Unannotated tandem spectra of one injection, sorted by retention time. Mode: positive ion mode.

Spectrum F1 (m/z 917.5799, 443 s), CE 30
{"peaks": {"317.2095": 57, "318.2127": 31, "503.2451": 25, "521.2554": 18, "547.2350": 13, "551.2663": 40, "552.2734": 42, "565.2456": 51, "579.2615": 74, "580.2662": 27, "600.5082": 11, "606.2483": 18, "607.2557": 41, "622.4890": 11, "635.4658": 42, "636.4691": 100, "637.4730": 29, "639.2825": 46}}

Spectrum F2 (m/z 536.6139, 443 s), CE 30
{"peaks": {"89.0597": 1, "149.0453": 1, "281.0527": 1, "282.2812": 1, "284.3328": 1, "299.0618": 2, "300.0645": 1, "344.9789": 1, "536.6135": 100}}

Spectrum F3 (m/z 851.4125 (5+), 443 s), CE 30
{"peaks": {"233.1757": 54, "612.4134": 42, "621.4191": 50, "670.4575": 47, "679.4631": 71, "699.4766": 45, "737.5023": 89, "795.5478": 99, "853.5873": 96, "854.5859": 43, "911.6292": 100, "912.6381": 50, "969.6741": 95, "970.6766": 46, "1027.7139": 71, "1028.7255": 42, "1085.7574": 60, "1143.8003": 40}}

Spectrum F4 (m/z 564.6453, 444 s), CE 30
{"peaks": {"281.2957": 1, "282.2801": 3, "309.3269": 1, "310.3106": 3, "564.6450": 100}}

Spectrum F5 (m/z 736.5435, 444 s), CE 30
{"peaks": {"95.0862": 23, "184.0730": 25, "247.0094": 20, "276.2672": 24, "342.3513": 17, "380.3173": 53, "492.5148": 29, "495.2662": 100, "551.3270": 58, "587.1851": 19, "666.5073": 22}}

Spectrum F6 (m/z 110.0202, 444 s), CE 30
{"peaks": {"42.0340": 27, "68.9934": 3, "77.0013": 2, "77.9989": 53, "86.0066": 4, "87.0042": 100, "88.0044": 6, "90.0085": 4, "96.0095": 3, "98.0142": 2, "99.0137": 5, "110.0202": 40}}

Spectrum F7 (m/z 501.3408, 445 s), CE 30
{"peaks": {"188.0929": 1, "240.2359": 1, "261.1300": 2, "280.7267": 1, "303.1384": 1, "319.0918": 1, "319.1372": 31, "320.1385": 3, "443.3381": 6, "501.3385": 100}}

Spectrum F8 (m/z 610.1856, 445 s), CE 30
{"peaks": {"73.0470": 46, "91.0575": 30, "114.0735": 16, "149.0452": 18, "167.0557": 15, "221.0847": 30, "239.0953": 38, "285.0103": 74, "299.0624": 42, "355.0708": 100, "356.0711": 21, "400.9856": 14, "418.9960": 18, "497.2733": 15, "531.2398": 29, "532.2429": 13, "559.2348": 18, "591.2611": 22}}

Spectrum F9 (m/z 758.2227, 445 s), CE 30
{"peaks": {"91.0575": 16, "114.0736": 12, "149.0451": 45, "167.0557": 30, "184.0737": 59, "221.0849": 25, "225.0434": 32, "239.0955": 29, "281.0517": 31, "285.0102": 18, "299.0624": 100, "300.0626": 13, "341.0189": 19, "344.9774": 25, "355.0706": 23, "359.0292": 70, "360.0300": 11, "415.0375": 24}}

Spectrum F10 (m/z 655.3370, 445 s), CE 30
{"peaks": {"119.0854": 8, "264.2695": 19, "282.2798": 25, "300.2900": 20, "318.3007": 7, "337.0243": 11, "354.3740": 8, "393.0865": 17, "469.1186": 7, "525.1807": 46, "526.1841": 24, "581.2439": 100, "582.2469": 64, "583.2498": 7, "636.6300": 11, "637.3052": 11, "637.6298": 6, "638.3085": 11}}

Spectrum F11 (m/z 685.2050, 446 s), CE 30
{"peaks": {"73.0470": 89, "91.0574": 19, "149.0452": 39, "167.0556": 15, "221.0847": 32, "225.0431": 40, "239.0954": 27, "285.0099": 35, "286.0099": 12, "299.0621": 23, "341.0183": 51, "342.0186": 18, "355.0703": 35, "356.0707": 15, "359.0292": 100, "360.0302": 48, "361.0278": 18, "400.9846": 13}}

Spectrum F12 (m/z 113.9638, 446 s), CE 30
{"peaks": {"42.0340": 34, "44.0496": 100, "72.0810": 63, "72.9371": 32, "90.0008": 65, "96.0807": 37, "113.9639": 26}}

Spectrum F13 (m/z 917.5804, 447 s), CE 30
{"peaks": {"317.2094": 55, "318.2129": 32, "503.2451": 30, "521.2556": 19, "547.2346": 16, "551.2661": 45, "552.2733": 49, "565.2453": 58, "566.2477": 13, "579.2612": 84, "580.2660": 32, "606.2485": 20, "607.2563": 46, "635.4661": 40, "636.4691": 100, "637.4726": 34, "639.2823": 53, "640.2862": 13}}

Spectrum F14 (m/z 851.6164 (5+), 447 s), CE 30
{"peaks": {"233.1758": 45, "612.4152": 36, "621.4204": 56, "670.4567": 46, "679.4611": 62, "699.4764": 42, "737.5022": 81, "795.5438": 88, "853.5887": 100, "854.5884": 46, "911.6307": 91, "912.6291": 39, "969.6713": 91, "970.6744": 46, "1027.7146": 63, "1085.7544": 54, "1086.7627": 38, "1143.8058": 42}}

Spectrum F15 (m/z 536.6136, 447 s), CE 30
{"peaks": {"167.0557": 1, "281.0524": 1, "282.2795": 1, "299.0620": 3, "300.0627": 1, "344.9763": 1, "536.6128": 100}}

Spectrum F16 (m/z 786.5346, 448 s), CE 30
{"peaks": {"86.0966": 4, "123.0923": 3, "124.0871": 100, "125.0715": 5, "125.0906": 5, "184.0737": 82, "184.0949": 2, "185.0762": 3, "211.0736": 2, "439.2059": 7, "495.2663": 37, "496.2687": 7, "551.3289": 22, "552.3318": 5, "607.3919": 5, "786.5328": 24}}

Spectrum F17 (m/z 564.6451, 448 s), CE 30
{"peaks": {"282.2796": 3, "299.3038": 1, "310.3113": 2, "564.6445": 100}}

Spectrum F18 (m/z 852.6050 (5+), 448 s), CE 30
{"peaks": {"554.3712": 56, "583.3927": 51, "612.4151": 64, "641.4341": 62, "641.9365": 49, "670.4553": 73, "679.4625": 58, "699.4767": 73, "728.5012": 54, "737.5051": 78, "757.5184": 49, "795.5441": 100, "854.5856": 58, "911.6276": 87, "969.6725": 73, "970.6764": 53, "1027.7131": 67, "1085.7588": 55}}

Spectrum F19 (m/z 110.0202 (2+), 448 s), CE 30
{"peaks": {"68.9934": 4, "77.9988": 52, "86.0065": 3, "86.5058": 3, "87.0042": 100, "87.5056": 5, "88.0043": 6, "89.5068": 61, "90.0083": 4, "96.0096": 2, "98.0140": 3, "98.5122": 61, "99.0135": 5, "99.5123": 7, "110.0202": 51, "113.9638": 29, "131.9744": 11, "154.9906": 8}}

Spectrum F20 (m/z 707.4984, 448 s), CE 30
{"peaks": {"439.2038": 16, "440.2071": 2, "495.2663": 100, "496.2697": 13, "551.3290": 61, "552.3329": 8, "607.3920": 17, "608.3957": 2, "707.4961": 21}}

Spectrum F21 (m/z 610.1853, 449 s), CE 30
{"peaks": {"73.0470": 48, "91.0575": 28, "114.0735": 17, "149.0451": 19, "167.0556": 17, "221.0848": 30, "239.0955": 40, "285.0102": 72, "299.0622": 43, "344.9770": 12, "355.0706": 100, "356.0712": 19, "400.9849": 14, "418.9965": 19, "497.2736": 13, "531.2397": 22, "559.2336": 14, "591.2613": 19}}

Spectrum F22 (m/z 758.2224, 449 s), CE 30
{"peaks": {"91.0576": 17, "114.0735": 11, "149.0451": 41, "167.0557": 27, "184.0736": 45, "221.0848": 22, "225.0434": 32, "239.0955": 28, "281.0518": 31, "285.0100": 20, "299.0624": 100, "300.0629": 11, "341.0182": 16, "344.9774": 26, "355.0701": 22, "359.0293": 68, "360.0305": 11, "415.0375": 24}}

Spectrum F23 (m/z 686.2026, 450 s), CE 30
{"peaks": {"73.0470": 100, "91.0573": 19, "149.0454": 43, "221.0848": 33, "225.0435": 33, "239.0952": 29, "285.0095": 28, "286.0108": 19, "299.0637": 19, "341.0180": 33, "342.0172": 20, "343.0156": 22, "355.0695": 26, "356.0710": 19, "357.0724": 17, "359.0291": 68, "360.0300": 68, "361.0275": 51}}

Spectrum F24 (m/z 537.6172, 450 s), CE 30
{"peaks": {"70.0844": 77, "211.9779": 79, "275.8230": 82, "303.2313": 100}}

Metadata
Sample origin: Chryseobacterium timonianum
Instrument: Thermo Orbitrap Exploris 120
Study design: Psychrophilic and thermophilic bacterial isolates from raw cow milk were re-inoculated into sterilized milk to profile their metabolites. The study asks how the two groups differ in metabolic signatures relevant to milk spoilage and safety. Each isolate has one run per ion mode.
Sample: group: psychrophile; treatment: psychrophilic isolate inoculated, 6.5 C for 10 days; strain: isolate G5; method: positive ion mode; material: sterilized milk culture
Data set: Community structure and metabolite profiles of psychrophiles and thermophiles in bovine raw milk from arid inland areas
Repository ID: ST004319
